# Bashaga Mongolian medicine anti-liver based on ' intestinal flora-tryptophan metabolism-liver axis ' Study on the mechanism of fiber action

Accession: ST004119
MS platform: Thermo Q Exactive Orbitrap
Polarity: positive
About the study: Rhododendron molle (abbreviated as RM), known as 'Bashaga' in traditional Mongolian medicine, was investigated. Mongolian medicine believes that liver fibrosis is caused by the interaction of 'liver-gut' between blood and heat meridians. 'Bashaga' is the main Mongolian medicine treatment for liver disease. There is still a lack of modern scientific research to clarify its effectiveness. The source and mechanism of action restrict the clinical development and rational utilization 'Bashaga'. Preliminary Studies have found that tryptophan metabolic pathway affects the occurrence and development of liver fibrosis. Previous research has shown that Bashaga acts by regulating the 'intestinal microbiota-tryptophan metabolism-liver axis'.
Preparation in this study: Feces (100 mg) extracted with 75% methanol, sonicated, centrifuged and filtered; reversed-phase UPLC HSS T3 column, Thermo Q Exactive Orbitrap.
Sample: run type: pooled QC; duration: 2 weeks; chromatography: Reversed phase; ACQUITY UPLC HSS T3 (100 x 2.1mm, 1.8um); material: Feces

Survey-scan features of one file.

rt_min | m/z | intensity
4.36 | 149.0600 | 2.1e5
4.40 | 275.1280 | 9.8e5
4.40 | 151.0756 | 6.0e5
4.43 | 326.1052 | 2.1e6
4.43 | 209.1539 | 2.0e6
4.43 | 149.1328 | 1.6e6
4.43 | 595.3491 | 1.2e6
4.43 | 362.3267 | 1.0e6
4.43 | 227.1644 | 8.1e5
4.43 | 411.3586 | 6.8e5
4.43 | 136.0218 | 5.8e5
4.43 | 253.2165 | 4.6e5
4.43 | 261.2216 | 2.9e5
4.43 | 387.1832 | 2.8e5
4.43 | 383.2775 | 2.1e5
4.43 | 265.1440 | 1.8e5
4.43 | 478.3381 | 1.5e5
4.47 | 442.3014 | 1.4e6
4.47 | 347.2584 | 1.2e6
4.47 | 315.2533 | 1.2e6
4.47 | 316.2849 | 1.1e6
4.47 | 355.2956 | 8.9e5
4.47 | 333.2636 | 8.4e5
4.47 | 373.3063 | 6.0e5
4.47 | 255.2109 | 5.1e5
4.47 | 303.1707 | 4.8e5
4.47 | 447.2567 | 3.4e5
4.47 | 311.2371 | 3.0e5
4.47 | 213.1487 | 2.6e5
4.47 | 231.1593 | 2.3e5
4.47 | 293.2843 | 1.5e5
4.50 | 482.3305 | 1.4e6
4.50 | 259.0968 | 5.7e5
4.50 | 197.0812 | 1.7e5
4.50 | 289.2528 | 1.7e5
4.54 | 387.3585 | 1.4e6
4.54 | 271.1155 | 3.8e5
4.54 | 120.0259 | 3.5e5
4.54 | 108.5181 | 2.5e5
4.54 | 112.5202 | 2.0e5
4.58 | 391.2848 | 2.1e6
4.61 | 473.3269 | 2.2e6
4.61 | 355.2634 | 2.1e6
4.61 | 361.2853 | 1.7e6
4.61 | 379.2960 | 1.2e6
4.61 | 427.3212 | 1.1e6
4.61 | 275.2010 | 1.0e6
4.61 | 455.3161 | 8.4e5
4.61 | 455.2774 | 8.1e5
4.61 | 431.3161 | 7.0e5
4.61 | 258.2430 | 6.5e5
4.61 | 351.2153 | 5.7e5
4.61 | 630.3335 | 5.5e5
4.61 | 363.2169 | 4.5e5
4.61 | 395.2412 | 3.9e5
4.61 | 441.3734 | 3.8e5
4.61 | 416.2469 | 3.7e5
4.61 | 409.3106 | 3.5e5
4.61 | 285.6648 | 3.5e5
4.61 | 401.2321 | 2.8e5
4.61 | 313.2739 | 2.7e5
4.61 | 281.1750 | 2.4e5
4.61 | 483.3112 | 2.2e5
4.61 | 834.4687 | 1.6e5
4.61 | 201.2358 | 1.6e5
4.61 | 354.2126 | 1.5e5
4.61 | 383.2584 | 1.5e5
4.61 | 347.2217 | 1.5e5
4.61 | 321.1683 | 1.4e5
4.65 | 114.0918 | 1.3e6
4.65 | 163.0392 | 5.5e5
4.65 | 531.3661 | 2.9e5
4.65 | 377.2314 | 2.2e5
4.65 | 294.2147 | 1.9e5
4.65 | 403.2481 | 1.8e5
4.69 | 363.2532 | 1.2e6
4.69 | 456.2809 | 9.9e5
4.69 | 333.2428 | 6.7e5
4.69 | 269.2114 | 4.7e5
4.69 | 314.3055 | 4.3e5
4.69 | 251.2008 | 4.0e5
4.69 | 383.3272 | 3.9e5
4.72 | 378.3119 | 1.3e6
4.72 | 288.2900 | 8.3e5
4.72 | 345.0875 | 7.7e5
4.72 | 385.3430 | 5.8e5
4.72 | 345.2428 | 5.2e5
4.72 | 199.9757 | 4.5e5
4.72 | 722.3725 | 4.2e5
4.72 | 461.2362 | 4.1e5
4.72 | 251.1644 | 3.7e5
4.72 | 464.2839 | 2.5e5
4.72 | 293.1863 | 2.1e5
4.72 | 110.5191 | 2.0e5
4.72 | 327.2319 | 1.7e5
4.76 | 387.2533 | 1.1e6
4.76 | 165.0913 | 5.6e5
4.76 | 354.1915 | 3.6e5
4.76 | 112.9672 | 2.9e5
4.76 | 130.0655 | 1.6e5
